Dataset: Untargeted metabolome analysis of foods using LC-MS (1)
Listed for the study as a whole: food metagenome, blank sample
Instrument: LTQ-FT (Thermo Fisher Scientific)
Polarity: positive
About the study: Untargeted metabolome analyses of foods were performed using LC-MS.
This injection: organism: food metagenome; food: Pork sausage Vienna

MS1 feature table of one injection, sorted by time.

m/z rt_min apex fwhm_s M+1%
553.717 37.05 1.5e4 23 -
955.270 37.15 9.0e3 32 -
843.092 37.33 2.7e4 344 -
217.097 37.40 3.9e4 19 -
962.238 37.40 2.7e4 74 -
955.771 37.40 1.1e4 25 -
325.211 37.40 8.1e3 78 -
603.490 37.48 4.7e4 20 -
603.659 37.48 3.9e4 16 -
763.560 37.48 3.2e4 35 -
724.188 37.48 3.0e4 20 -
770.147 37.48 1.9e4 31 -
614.742 37.48 1.9e4 45 -
955.522 37.48 1.7e4 57 -
763.672 37.57 3.3e4 29 -
763.452 37.57 2.0e4 45 155
763.328 37.57 1.4e4 25 -
246.170 37.66 2.4e4 20 -
563.831 37.66 1.5e4 263 -
637.343 37.73 6.3e4 15 -
737.923 37.73 3.6e4 25 -
532.771 37.73 3.4e4 20 -
737.630 37.73 1.3e4 48 -
847.069 37.73 1.2e4 36 -
639.979 37.82 2.7e4 20 -
952.792 37.82 2.1e4 26 -
952.540 37.82 2.0e4 68 -
1120.610 37.82 1.8e4 38 -
266.232 37.82 7.5e3 112 -
183.086 37.91 1.0e4 244 -
172.169 37.91 9.5e3 719 -
816.180 37.99 6.7e4 17 50
815.928 37.99 6.3e4 28 -
245.186 38.09 3.4e4 22 -
690.558 38.09 1.1e4 60 -
964.829 38.19 2.1e4 38 -
747.080 38.19 1.7e4 61 -
967.406 38.28 2.2e4 110 -
1016.466 38.46 2.7e4 86 58
667.351 38.46 1.6e4 33 -
392.287 38.46 1.1e4 69 -
1124.110 38.54 2.1e4 81 -
207.158 38.54 6.9e3 59 -
510.328 38.64 5.3e4 22 -
839.159 38.64 1.5e4 44 -
794.797 38.83 4.7e4 25 -
797.422 38.93 3.8e4 25 -
707.370 38.93 2.5e4 26 -
962.241 38.93 2.5e4 37 -
828.433 38.93 2.2e4 19 -
846.627 39.00 6.4e4 19 -
846.828 39.00 5.5e4 19 -
797.538 39.00 4.1e4 31 -
797.674 39.00 4.0e4 19 -
801.176 39.00 2.4e4 19 -
843.096 39.00 2.4e4 135 -
847.047 39.08 2.6e4 31 -
665.345 39.16 5.5e4 20 -
732.870 39.16 4.2e4 25 -
518.836 39.16 1.0e4 53 -
325.211 39.25 8.6e3 29 -
302.196 39.34 2.4e4 30 -
183.086 39.34 7.8e3 87 -
548.293 39.41 2.6e4 25 -
279.170 39.76 5.8e4 20 -
595.166 39.76 5.1e4 26 -
676.776 39.76 1.3e4 20 -
1125.864 39.76 9.5e3 45 -
199.987 39.91 7.2e3 36 -
342.170 40.08 3.6e4 25 -
1120.599 40.08 2.0e4 67 -
614.738 40.08 2.0e4 49 -
517.715 40.16 2.4e4 371 -
539.793 40.16 1.8e4 31 -
673.225 40.16 1.6e4 47 -
266.232 40.16 7.3e3 57 -
1094.802 40.25 8.6e4 16 -
677.027 40.25 4.7e4 31 -
562.071 40.25 2.4e4 285 -
747.089 40.25 2.3e4 134 -
748.634 40.25 2.0e4 57 -
561.193 40.25 1.8e4 266 -
287.224 40.25 7.1e3 43 -
735.036 40.34 8.8e4 16 -
735.204 40.34 7.3e4 16 -
967.424 40.34 2.2e4 51 -
963.528 40.34 1.7e4 43 -
613.691 40.34 1.5e4 131 -
172.169 40.43 8.8e3 99 -
563.831 40.52 1.1e4 22 -
560.315 40.61 2.0e4 86 -
848.463 40.71 8.7e4 17 141
830.453 40.71 7.2e4 22 -
846.454 40.71 1.9e4 38 -
279.170 40.81 5.3e4 28 -
673.213 40.98 1.7e4 48 -
1120.589 40.98 1.6e4 49 -
751.774 40.98 1.4e4 39 -
590.269 41.08 3.8e4 70 67
1120.609 41.08 1.6e4 54 -
266.232 41.08 7.1e3 76 -
851.449 41.17 4.2e4 37 38
342.170 41.17 3.3e4 22 -
750.202 41.17 2.4e4 334 -
610.565 41.17 1.3e4 189 -
853.464 41.25 4.7e4 26 -
1179.530 41.25 2.5e4 42 75
675.748 41.25 1.7e4 150 -
563.837 41.25 1.4e4 43 -
514.287 41.34 5.7e4 21 -
997.493 41.42 8.1e4 16 -
749.854 41.42 3.4e4 27 -
964.822 41.42 3.2e4 183 -
579.172 41.42 2.7e4 26 -
714.362 41.42 2.5e4 44 -
846.086 41.42 2.5e4 37 -
560.320 41.42 1.8e4 48 -
713.862 41.51 5.9e4 43 -
571.090 41.51 4.4e4 44 -
713.613 41.51 4.2e4 32 123
571.693 41.51 2.8e4 44 -
749.606 41.51 2.2e4 32 -
571.291 41.60 6.1e4 43 -
571.493 41.60 4.4e4 44 -
612.648 41.60 1.2e4 45 -
839.159 41.60 9.2e3 55 -
748.639 41.70 1.3e4 28 -
1124.110 41.88 1.6e4 71 -
750.196 42.07 2.0e4 68 -
287.223 42.26 5.9e3 57 -
325.210 42.35 7.5e3 157 -
964.822 42.44 2.3e4 56 -
518.462 42.54 1.2e4 135 -
843.093 42.64 2.3e4 73 -
962.242 42.64 2.3e4 213 -
967.407 42.64 1.8e4 90 -
747.081 42.64 1.8e4 24 -
1120.596 42.64 1.6e4 45 -
590.805 42.82 7.2e4 22 -
590.636 42.82 7.0e4 22 74
708.964 42.82 6.8e4 16 -
839.467 42.82 3.6e4 33 -
694.154 42.82 1.8e4 16 -
614.737 42.82 1.8e4 126 -
1124.107 42.82 1.5e4 258 -
613.687 42.82 1.1e4 95 -
839.168 42.82 1.0e4 32 -
359.160 42.91 4.9e4 20 -
694.355 42.91 3.2e4 20 -
731.382 42.91 2.7e4 20 -
610.562 42.91 1.1e4 62 -
679.950 43.01 3.0e4 22 -
1127.638 43.01 1.3e4 56 -
839.152 43.01 1.1e4 62 -
680.149 43.08 6.1e4 22 -
680.349 43.08 5.1e4 22 -
680.551 43.08 4.0e4 22 -
680.755 43.08 1.6e4 34 -
561.194 43.08 1.5e4 590 -
199.029 43.08 7.9e3 289 -
686.839 43.18 5.7e4 18 -
824.005 43.18 4.5e4 34 -
686.673 43.18 4.2e4 18 -
781.187 43.29 3.0e4 23 -
677.018 43.29 1.5e4 148 -
650.990 43.38 4.8e4 28 -
843.095 43.38 2.0e4 107 -
518.832 43.38 1.1e4 108 -
194.081 43.47 1.4e4 28 -
560.318 43.47 1.2e4 90 -
822.443 43.57 3.2e4 18 -
854.475 43.57 3.1e4 23 -
821.784 43.57 1.6e4 29 -
974.496 43.66 9.1e4 22 -
822.280 43.66 2.7e4 16 -
704.810 43.66 2.1e4 19 -
278.160 43.95 6.8e3 113 -
747.636 44.04 6.5e4 21 58
747.885 44.04 6.3e4 21 -
747.387 44.04 4.1e4 21 64
304.212 44.04 2.7e4 21 -
683.665 44.23 5.9e4 22 -
1050.538 44.23 2.4e4 21 -
964.821 44.23 2.4e4 130 -
959.677 44.23 1.5e4 101 -
967.414 44.23 1.3e4 58 -
172.169 44.23 6.9e3 128 -
346.128 44.31 1.4e4 25 -
538.360 44.41 4.7e4 20 -
906.485 44.41 2.9e4 15 -
204.123 44.41 1.8e4 20 -
304.133 44.56 1.5e4 19 -
690.529 44.56 7.3e3 30 -
916.446 44.73 7.6e4 19 100
1106.560 44.88 4.1e4 14 -
1106.806 44.88 2.7e4 14 -
198.185 44.88 1.6e4 695 -
833.300 44.88 1.4e4 17 -
519.210 45.00 1.1e4 154 -
1125.872 45.00 6.7e3 31 -
776.393 45.07 2.5e4 17 -
776.644 45.07 2.3e4 17 -
923.478 45.07 2.0e4 21 61
977.544 45.11 2.2e4 13 -
855.460 45.11 1.6e4 25 -
757.439 45.11 9.8e3 17 -
550.808 45.18 2.2e4 18 -
716.535 45.18 1.6e4 22 -
1045.539 45.18 7.7e3 17 -
565.154 45.25 2.6e4 20 -
1120.615 45.25 1.6e4 64 -
563.833 45.25 1.2e4 25 -
959.667 45.34 1.4e4 33 -
266.232 45.40 9.8e3 271 -
945.100 45.48 1.5e4 19 -
700.845 45.55 2.6e4 15 60
520.715 45.55 8.7e3 48 -
319.129 45.66 1.9e4 19 -
677.018 45.66 9.8e3 56 -
807.398 45.72 5.7e4 15 -
711.353 45.72 4.0e4 18 41
1127.618 45.72 1.3e4 48 -
694.414 45.95 5.0e4 20 -
694.665 45.95 4.6e4 20 -
562.070 46.05 8.7e3 31 -
1213.581 46.13 2.2e4 28 151
818.380 46.13 1.8e4 24 -
562.952 46.13 1.6e4 102 -
534.245 46.27 1.6e4 18 -
523.230 46.27 1.5e4 30 -
875.628 46.35 1.8e4 20 -
1120.600 46.35 1.6e4 33 -
816.401 46.41 6.2e4 16 83
964.829 46.41 1.9e4 89 -
843.091 46.41 1.5e4 26 -
819.373 46.41 1.1e4 25 -
612.643 46.41 8.7e3 152 -
673.220 46.47 1.5e4 59 -
520.713 46.47 9.5e3 33 -
747.085 46.61 1.3e4 34 -
614.736 46.69 1.2e4 43 -
562.069 46.69 9.9e3 25 -
975.509 46.77 1.7e4 26 -
1119.355 46.87 6.4e4 15 -
292.142 46.96 2.1e4 26 -
748.639 46.96 1.2e4 62 -
238.107 46.96 1.2e4 24 -
172.170 46.96 5.7e3 49 -
843.093 47.02 1.5e4 22 -
847.060 47.02 7.9e3 24 -
1120.623 47.09 1.3e4 28 -
1124.092 47.13 1.0e4 37 -
287.221 47.17 7.0e3 15 -
963.949 47.24 4.5e4 15 91
520.708 47.29 9.1e3 78 -
780.882 47.34 4.4e4 16 88
460.678 47.34 1.2e4 15 -
392.290 47.34 7.5e3 21 -
964.817 47.45 1.7e4 19 -
959.677 47.45 1.4e4 66 -
465.103 47.49 1.2e4 22 -
675.740 47.49 1.2e4 16 -
962.253 47.55 2.0e4 39 -
588.332 47.65 3.8e4 19 -
830.420 47.75 5.4e4 20 -
959.660 47.75 1.3e4 28 -
520.460 47.75 6.2e3 30 -
717.071 47.81 3.8e4 12 -
563.831 47.81 1.1e4 153 -
619.345 47.89 1.3e4 13 -
319.129 47.89 1.3e4 14 -
1124.112 47.95 1.0e4 35 -
265.191 48.03 1.3e4 18 -
1120.595 48.07 1.2e4 32 -
768.939 48.19 1.9e4 21 99
337.650 48.27 1.3e4 14 -
519.209 48.27 1.2e4 57 -
921.312 48.34 2.5e4 27 -
784.399 48.34 1.4e4 14 -
780.556 48.42 1.4e4 107 -
325.211 48.42 7.0e3 42 -
789.692 48.51 2.0e4 24 -
842.235 48.51 1.5e4 15 -
789.838 48.51 1.2e4 29 -
789.409 48.51 8.7e3 29 -
921.143 48.59 2.6e4 32 -
531.247 48.59 2.5e4 24 -
920.986 48.59 2.1e4 27 -
964.821 48.59 1.6e4 19 -
843.091 48.68 1.4e4 33 -
336.201 48.68 3.3e3 28 -
776.922 48.73 2.5e4 15 -
673.217 48.73 1.4e4 90 -
967.423 48.73 1.2e4 28 -
1116.592 48.73 7.9e3 25 -
153.054 48.73 7.9e3 18 -
459.670 48.82 2.0e4 30 57
520.715 48.82 8.5e3 67 -
785.281 48.89 4.5e4 12 -
962.239 48.89 1.8e4 104 -
375.154 48.89 1.7e4 21 -
948.483 48.89 1.6e4 39 -
780.413 48.89 1.3e4 59 -
211.096 48.89 9.6e3 26 -
683.111 48.89 7.4e3 26 -
579.170 49.02 1.6e4 19 -
563.832 49.09 1.2e4 95 -
183.065 49.15 2.4e4 30 -
914.790 49.15 1.9e4 14 -
460.680 49.26 1.2e4 21 -
785.281 49.32 6.0e4 17 42
964.820 49.32 2.0e4 152 -
478.220 49.32 1.2e4 18 -
207.158 49.32 3.9e3 30 -
780.700 49.39 1.6e4 36 -
910.486 49.39 1.2e4 53 -
916.978 49.59 1.4e4 13 109
562.070 49.59 1.1e4 95 -
831.440 49.67 9.8e3 21 -
988.527 49.72 2.2e4 32 115
1009.182 49.72 1.6e4 29 177
1120.596 49.77 1.5e4 81 -
746.899 49.97 5.3e4 18 -
745.766 49.97 2.4e4 47 72
894.711 49.97 1.8e4 44 -
659.490 49.97 1.4e4 58 -
659.232 49.97 1.1e4 29 -
675.746 49.97 9.8e3 62 -
753.413 50.07 8.3e4 63 -
753.270 50.07 7.2e4 77 -
753.556 50.07 7.0e4 74 -
878.646 50.07 6.5e4 82 104
975.832 50.07 5.0e4 23 -
753.699 50.07 4.5e4 69 -
753.127 50.07 4.3e4 77 -
753.841 50.07 2.7e4 77 -
745.933 50.07 2.3e4 38 -
962.253 50.07 1.8e4 35 -
199.029 50.07 9.1e3 171 -
172.169 50.07 4.9e3 98 -
878.479 50.17 4.6e4 72 159
753.985 50.17 1.5e4 50 -
894.917 50.17 1.3e4 47 -
776.425 50.17 5.0e3 40 -
878.317 50.25 1.9e4 29 -
752.984 50.25 1.8e4 74 -
780.846 50.25 1.2e4 106 -
167.070 50.35 1.5e4 29 -
197.081 50.55 4.2e4 30 -
1127.646 50.55 1.2e4 66 -
330.133 50.65 5.6e4 29 -
659.364 50.65 1.1e4 35 -
677.017 50.65 1.0e4 82 -
520.711 50.65 9.2e3 107 -
754.131 50.65 8.6e3 52 -
560.758 50.65 7.4e3 77 -
287.222 50.65 6.5e3 82 -
751.775 50.65 6.1e3 75 -
878.307 50.74 1.4e4 31 -
795.059 50.83 3.5e4 31 -
794.861 50.83 3.4e4 30 -
795.459 50.83 1.6e4 26 -
662.551 50.83 1.3e4 35 -
795.266 50.92 2.0e4 40 -
662.718 50.92 1.2e4 54 -
588.210 51.00 3.5e4 19 -
748.639 51.00 1.0e4 65 -
657.243 51.08 3.2e4 25 -
697.693 51.15 3.4e4 15 -
1124.108 51.15 1.1e4 89 -
846.071 51.15 9.7e3 47 -
1046.034 51.24 5.1e4 19 120
517.716 51.24 1.7e4 370 -
322.212 51.24 1.4e4 29 -
330.133 51.32 7.7e4 24 21
394.244 51.32 1.7e4 29 -
519.208 51.32 1.6e4 49 -
959.675 51.32 1.5e4 101 -
747.084 51.32 1.5e4 100 -
614.737 51.32 1.5e4 203 -
967.411 51.32 1.4e4 116 -
597.339 51.32 1.1e4 24 -
610.562 51.32 8.9e3 63 -
610.311 51.39 2.0e4 19 -
671.463 51.39 1.9e4 34 -
443.192 51.39 1.5e4 19 -
518.461 51.39 9.0e3 61 -
519.210 51.47 1.6e4 381 -
677.020 51.47 1.1e4 32 -
516.972 51.47 1.1e4 120 -
274.165 51.64 6.7e3 55 -
313.154 51.75 1.1e4 26 -
780.556 51.75 8.9e3 57 -
1090.556 52.07 2.9e4 15 -
859.675 52.07 1.9e4 42 -
404.177 52.07 1.0e4 17 -
563.830 52.07 8.0e3 112 -
333.143 52.07 6.1e3 27 -
1090.218 52.13 3.2e4 16 -
859.478 52.20 1.7e4 27 -
